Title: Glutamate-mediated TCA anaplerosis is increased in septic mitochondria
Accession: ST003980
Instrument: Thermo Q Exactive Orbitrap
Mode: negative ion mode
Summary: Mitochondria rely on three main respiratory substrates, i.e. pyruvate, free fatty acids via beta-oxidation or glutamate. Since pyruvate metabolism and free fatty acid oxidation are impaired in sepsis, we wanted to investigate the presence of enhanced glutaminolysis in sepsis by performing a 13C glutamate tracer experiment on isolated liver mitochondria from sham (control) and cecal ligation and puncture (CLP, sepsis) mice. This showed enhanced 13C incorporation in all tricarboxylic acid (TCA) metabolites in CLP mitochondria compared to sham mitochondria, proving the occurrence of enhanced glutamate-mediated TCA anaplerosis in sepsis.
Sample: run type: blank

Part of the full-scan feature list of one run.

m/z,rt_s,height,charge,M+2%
285.219,1545,2.4e5,-,-
224.130,1545,2.3e5,-,-
522.357,1545,1.9e5,1,-
331.180,1545,1.3e5,-,-
296.185,1546,1.9e5,-,-
254.177,1546,1.7e5,-,-
193.088,1547,3.2e5,-,-
236.079,1547,1.8e5,-,-
342.302,1547,1.5e5,-,-
284.188,1547,6.1e5,1,-
213.075,1547,1.2e5,-,-
246.172,1547,1.2e5,-,-
188.112,1548,1.7e5,-,-
392.168,1548,1.4e5,-,-
345.092,1548,1.3e5,-,-
310.164,1548,5.3e5,1,-
131.072,1548,2.5e5,-,-
264.161,1548,2.2e5,-,-
194.156,1548,1.6e5,-,-
212.166,1549,5.3e5,1,-
185.119,1549,3.4e5,-,-
278.177,1549,2.4e5,-,-
356.282,1550,1.2e5,-,-
324.180,1550,2.2e5,-,-
195.140,1551,1.5e5,-,-
380.207,1552,5.7e5,1,-
225.112,1553,9.8e5,1,-
304.066,1553,4.7e5,1,-
277.145,1553,3.9e5,1,-
252.161,1553,2.5e5,-,-
307.115,1553,2.4e5,-,-
141.020,1553,1.6e5,-,-
286.167,1554,1.4e5,-,-
193.091,1554,9.1e5,1,-
300.183,1554,1.5e5,-,-
293.188,1555,1.2e6,-,-
312.183,1555,3.3e5,1,-
252.198,1555,2.8e5,-,-
278.141,1555,2.1e5,-,-
223.146,1555,1.6e5,-,-
185.044,1555,8.7e5,-,-
281.224,1555,5.0e5,-,-
209.005,1555,2.2e5,-,-
180.140,1555,2.0e5,-,-
207.140,1555,1.7e5,-,-
138.093,1555,1.4e5,-,-
98.061,1557,1.0e6,-,-
198.151,1557,2.1e5,-,-
294.191,1557,1.8e5,-,-
381.241,1557,1.3e5,-,-
264.138,1557,1.2e5,-,-
270.245,1557,3.8e5,-,-
237.162,1557,1.9e5,-,-
220.135,1557,1.8e5,-,-
303.193,1558,2.4e5,-,-
119.035,1558,1.7e5,-,-
207.151,1558,1.7e5,-,-
296.188,1558,9.0e5,1,-
305.083,1558,5.0e5,1,-
371.256,1558,3.4e5,-,-
177.093,1558,2.8e5,-,-
297.219,1558,2.3e5,-,-
337.287,1558,1.8e5,-,-
222.114,1559,2.5e5,-,-
453.444,1559,1.5e5,-,-
210.146,1559,1.2e5,-,-
170.119,1560,1.9e6,1,-
300.219,1560,2.5e5,-,-
366.191,1560,1.3e5,-,-
325.139,1560,1.2e5,-,-
322.164,1561,2.9e6,1,-
404.168,1561,8.6e5,1,-
314.198,1561,6.7e5,1,-
422.254,1561,1.7e5,-,-
503.312,1561,1.6e5,-,-
486.172,1561,1.3e5,-,-
274.105,1561,1.2e5,-,-
184.171,1561,1.6e5,-,-
424.298,1561,1.2e5,-,-
213.114,1561,1.2e5,-,-
209.155,1562,1.6e6,1,-
253.145,1562,1.4e6,1,-
188.112,1562,3.9e5,-,-
236.079,1562,3.3e5,-,-
236.203,1562,1.9e5,-,-
316.214,1562,1.6e5,-,-
167.072,1562,1.4e5,-,-
325.214,1562,2.3e5,-,-
335.149,1562,2.1e5,-,-
258.172,1562,1.9e5,-,-
340.214,1562,1.6e5,-,-
257.188,1564,2.8e5,-,-
279.161,1565,3.5e5,-,-
427.356,1566,4.0e5,1,-
367.334,1566,2.9e5,1,-
213.075,1566,1.3e5,-,-
141.020,1567,1.4e5,-,-
383.256,1568,1.2e5,-,-
342.302,1568,3.7e5,-,-
359.256,1569,2.7e5,1,-
191.108,1569,1.6e5,-,-
213.075,1569,1.4e5,-,-
255.125,1569,1.3e5,-,-
286.203,1570,1.6e6,1,-
210.127,1570,1.2e5,-,-
142.021,1571,1.1e6,-,-
283.240,1571,9.3e5,1,-
318.229,1571,8.9e5,-,-
294.185,1571,5.0e5,1,18
319.217,1571,3.5e5,-,-
272.188,1571,2.4e5,-,-
282.949,1571,1.7e5,-,-
343.261,1571,2.0e6,1,-
339.230,1571,4.2e5,1,-
360.240,1571,1.4e5,-,-
196.171,1572,1.5e5,-,-
296.188,1572,6.2e5,-,-
298.276,1572,3.2e5,-,-
319.233,1572,1.7e5,-,-
241.157,1572,1.7e5,-,-
286.167,1573,2.5e5,-,-
208.135,1575,5.4e5,1,-
383.293,1575,1.7e5,-,-
145.087,1575,3.1e6,1,-
380.207,1575,8.8e5,1,-
252.074,1575,5.2e5,-,-
200.946,1575,2.7e5,-,-
462.210,1575,2.1e5,1,-
266.154,1576,1.7e5,-,-
300.183,1576,1.4e5,-,-
183.139,1578,1.4e6,1,-
243.125,1578,2.3e5,-,-
309.133,1578,1.3e5,-,-
213.150,1578,7.0e5,1,-
351.266,1578,1.8e5,-,-
379.225,1579,1.2e5,-,-
363.230,1579,2.3e5,-,-
223.021,1580,2.8e6,-,-
315.182,1580,4.2e5,1,-
102.056,1580,2.6e5,-,-
157.012,1580,1.4e5,-,-
263.013,1580,6.6e5,-,-
283.212,1580,1.8e5,-,-
213.075,1580,1.3e5,-,-
225.112,1581,5.3e5,-,-
381.238,1581,2.9e5,1,-
307.115,1581,1.7e5,-,-
143.108,1582,3.1e6,1,-
282.208,1582,1.1e6,-,-
296.188,1582,4.7e5,-,-
427.020,1582,2.4e5,-,-
224.024,1582,2.0e5,-,-
251.143,1582,1.6e5,-,-
333.055,1583,1.5e5,-,-
371.256,1583,5.6e5,1,-
136.077,1583,1.5e5,-,-
297.048,1586,6.3e5,-,-
298.048,1586,1.2e5,-,-
223.182,1586,8.9e5,1,-
324.180,1586,1.8e5,-,-
213.075,1586,1.3e5,-,-
242.177,1587,1.8e6,1,-
279.209,1587,1.7e6,1,-
215.166,1587,3.9e5,-,-
337.287,1587,3.7e5,1,-
251.214,1587,2.8e5,-,-
445.188,1587,6.5e5,1,-
186.150,1587,3.0e5,-,-
359.256,1587,2.6e5,-,-
243.172,1589,2.9e5,-,-
222.187,1589,2.6e5,-,-
301.112,1589,2.4e5,-,-
317.201,1589,1.3e5,-,-
251.097,1590,1.6e5,-,-
100.077,1590,1.6e5,-,-
240.060,1591,6.3e5,-,-
252.198,1591,2.6e5,-,-
393.350,1591,2.2e5,-,-
240.198,1591,1.7e5,-,-
255.125,1591,1.5e5,-,-
277.193,1591,1.5e5,-,-
224.029,1592,8.3e5,-,-
192.140,1592,3.3e5,-,-
222.151,1592,1.7e5,-,-
228.161,1592,2.7e6,1,-
296.188,1592,1.1e6,-,-
128.108,1592,6.0e5,-,-
418.282,1592,1.4e5,-,-
415.319,1593,3.3e5,1,-
334.251,1593,8.6e5,1,-
310.203,1593,7.5e5,1,-
239.130,1593,1.8e5,-,-
340.214,1593,1.4e5,-,-
237.150,1594,3.6e5,1,-
195.140,1594,2.9e5,-,-
167.144,1594,2.5e5,-,-
316.214,1594,1.9e5,-,-
194.119,1594,1.6e5,-,-
229.145,1596,3.0e5,-,-
343.269,1596,1.8e5,-,-
